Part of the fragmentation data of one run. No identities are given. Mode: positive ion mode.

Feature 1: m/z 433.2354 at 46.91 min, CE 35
243.2227 8
261.2401 25
335.2890 100
415.1044 37

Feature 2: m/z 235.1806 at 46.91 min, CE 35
86.0420 100
87.0864 6

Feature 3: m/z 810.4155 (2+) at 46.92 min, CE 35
666.1967 14
679.8016 18
680.4879 52
723.0194 11
736.7496 100
737.5535 22
788.2147 13
789.0046 6
793.1484 4
794.0089 5
801.5356 6
802.2276 54
803.0718 6
1065.4712 7
1066.4955 8
1164.4849 14
1165.4799 19
1166.4855 5
1221.4355 6
1222.5557 9

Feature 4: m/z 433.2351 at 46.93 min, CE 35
243.2494 8
261.2286 26
335.2821 100
415.0561 34

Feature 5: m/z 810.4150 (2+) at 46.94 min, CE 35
665.7755 13
666.5371 9
679.8065 41
680.5335 45
722.6013 18
723.5956 5
727.6312 6
736.3916 100
737.1152 85
787.8574 11
788.4652 9
793.0892 7
793.9409 7
802.0200 21
994.3998 5
1065.4388 12
1066.4771 6
1164.5370 28
1165.5345 17
1166.6460 4
1221.4517 12
1222.5730 7

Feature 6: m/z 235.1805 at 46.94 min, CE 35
86.0488 100
87.1072 6

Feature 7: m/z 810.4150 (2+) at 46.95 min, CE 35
666.2520 20
667.1321 5
679.9428 19
680.5486 50
722.8005 17
723.4834 7
736.7473 100
737.5151 33
788.3406 16
789.0480 10
793.7022 7
802.2972 51
803.0488 9
995.4703 4
1065.4456 5
1066.3877 7
1067.5005 4
1164.5277 14
1165.4915 18
1166.4543 10
1222.5474 12
1223.4764 5

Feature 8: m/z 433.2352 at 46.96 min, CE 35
243.2458 8
261.2359 25
335.2952 100
415.1042 32

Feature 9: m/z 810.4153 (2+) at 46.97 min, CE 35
665.8342 7
666.5313 8
680.1490 57
681.4649 5
722.6524 15
736.5555 100
737.5469 26
787.8644 13
788.5572 8
793.6405 6
801.7993 15
994.3369 4
1065.3934 9
1066.5312 5
1164.4680 21
1165.5144 13
1166.5925 5
1221.5217 6
1222.5096 6

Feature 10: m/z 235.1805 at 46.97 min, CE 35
86.0679 100
87.0522 5

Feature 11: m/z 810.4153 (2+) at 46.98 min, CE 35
665.7747 5
666.4906 14
680.1696 62
680.9932 17
722.7358 14
723.4991 6
736.0965 6
736.7064 100
737.4603 30
787.8881 5
788.7479 18
793.2156 5
793.9395 4
802.1766 59
802.9913 9
995.3906 5
1065.3799 7
1066.3850 10
1164.4438 17
1165.4622 24
1166.5271 8
1221.5410 8
1222.5328 13

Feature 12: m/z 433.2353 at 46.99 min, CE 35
243.2876 8
261.2290 26
317.3340 4
335.2762 100
415.1312 32

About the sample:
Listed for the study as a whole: Jatropha curcas, blank sample
Acquired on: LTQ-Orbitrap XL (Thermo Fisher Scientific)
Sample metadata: dev stage: stage 2; tissue: fruit; organism: Jatropha curcas; isolate: KDRI2022_SE15_JC0002
Project: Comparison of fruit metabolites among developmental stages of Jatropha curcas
